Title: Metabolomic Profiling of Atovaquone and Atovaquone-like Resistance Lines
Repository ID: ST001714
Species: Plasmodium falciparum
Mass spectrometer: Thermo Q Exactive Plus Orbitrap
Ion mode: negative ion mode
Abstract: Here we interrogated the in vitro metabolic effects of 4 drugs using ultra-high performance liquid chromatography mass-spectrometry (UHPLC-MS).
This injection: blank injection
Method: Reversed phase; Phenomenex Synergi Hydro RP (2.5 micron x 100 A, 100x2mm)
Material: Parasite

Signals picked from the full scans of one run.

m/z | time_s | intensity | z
509.363 | 1288 | 6.4e4 | 1
517.407 | 1288 | 6.3e4 | -
827.759 | 1288 | 5.6e4 | 1
483.381 | 1288 | 3.1e5 | 1
471.381 | 1288 | 2.5e5 | 1
758.499 | 1288 | 1.1e5 | -
428.314 | 1288 | 1.0e5 | 1
339.302 | 1288 | 7.9e4 | 1
369.277 | 1288 | 7.6e4 | 1
359.292 | 1288 | 7.3e4 | 1
354.266 | 1289 | 3.0e5 | 1
460.290 | 1289 | 5.9e4 | 1
447.337 | 1289 | 5.7e4 | 1
272.224 | 1290 | 1.7e5 | 1
413.304 | 1291 | 2.0e5 | 1
351.222 | 1291 | 6.4e4 | -
469.402 | 1293 | 3.9e5 | 1
385.344 | 1293 | 3.0e5 | 1
411.324 | 1294 | 9.7e4 | 1
321.211 | 1294 | 5.5e4 | -
382.297 | 1295 | 1.9e5 | 1
484.376 | 1296 | 1.0e5 | 1
429.370 | 1297 | 1.3e5 | 1
343.267 | 1298 | 6.7e4 | 1
282.252 | 1300 | 1.3e5 | -
415.355 | 1301 | 3.8e5 | 1
493.400 | 1303 | 9.4e4 | 1
855.790 | 1303 | 2.3e5 | 1
877.771 | 1303 | 1.8e5 | 1
568.507 | 1303 | 1.7e5 | -
523.379 | 1303 | 1.5e5 | 1
547.430 | 1303 | 1.3e5 | 1
531.423 | 1303 | 1.2e5 | -
546.434 | 1303 | 6.6e4 | -
525.389 | 1303 | 5.6e4 | 1
355.297 | 1305 | 2.4e5 | 1
441.370 | 1305 | 1.3e5 | 1
452.386 | 1305 | 8.1e4 | 1
569.510 | 1305 | 6.7e4 | 1
381.349 | 1305 | 5.6e4 | 1
526.460 | 1306 | 2.4e5 | 1
455.422 | 1307 | 8.6e4 | 1
455.386 | 1308 | 2.0e5 | -
327.255 | 1308 | 7.3e4 | -
469.402 | 1309 | 1.6e5 | 1
395.365 | 1310 | 1.2e5 | 1
447.345 | 1312 | 6.2e4 | 1
313.079 | 1314 | 8.3e4 | -
269.249 | 1315 | 8.5e4 | 1
297.244 | 1315 | 6.4e4 | 1
430.329 | 1315 | 5.6e4 | 1
555.286 | 1316 | 1.1e5 | 1
579.307 | 1316 | 1.1e5 | 1
806.445 | 1316 | 6.3e4 | 1
433.357 | 1316 | 5.8e4 | 1
578.311 | 1316 | 5.6e4 | -
871.672 | 1316 | 5.4e4 | 1
438.360 | 1317 | 8.1e4 | 1
318.244 | 1318 | 1.5e5 | 1
387.324 | 1318 | 1.4e5 | 1
743.488 | 1318 | 1.0e5 | -
443.386 | 1318 | 8.9e4 | 1
411.360 | 1318 | 6.4e4 | -
528.475 | 1318 | 1.3e5 | 1
340.250 | 1318 | 1.1e5 | 1
469.439 | 1319 | 1.1e5 | 1
540.475 | 1322 | 8.8e4 | 1
487.412 | 1322 | 6.2e4 | -
341.282 | 1322 | 5.6e4 | 1
357.313 | 1324 | 1.4e5 | 1
413.303 | 1324 | 7.8e4 | 1
462.335 | 1326 | 9.8e4 | 1
402.313 | 1326 | 6.4e4 | -
469.402 | 1327 | 1.6e5 | 1
309.205 | 1328 | 9.2e4 | 1
333.227 | 1328 | 6.1e4 | 1
289.220 | 1329 | 1.4e5 | 1
526.460 | 1330 | 2.0e5 | 1
485.433 | 1333 | 6.1e4 | 1
695.313 | 1335 | 7.6e4 | 1
471.417 | 1336 | 6.8e4 | 1
269.249 | 1341 | 1.1e5 | 1
388.308 | 1341 | 5.3e4 | 1
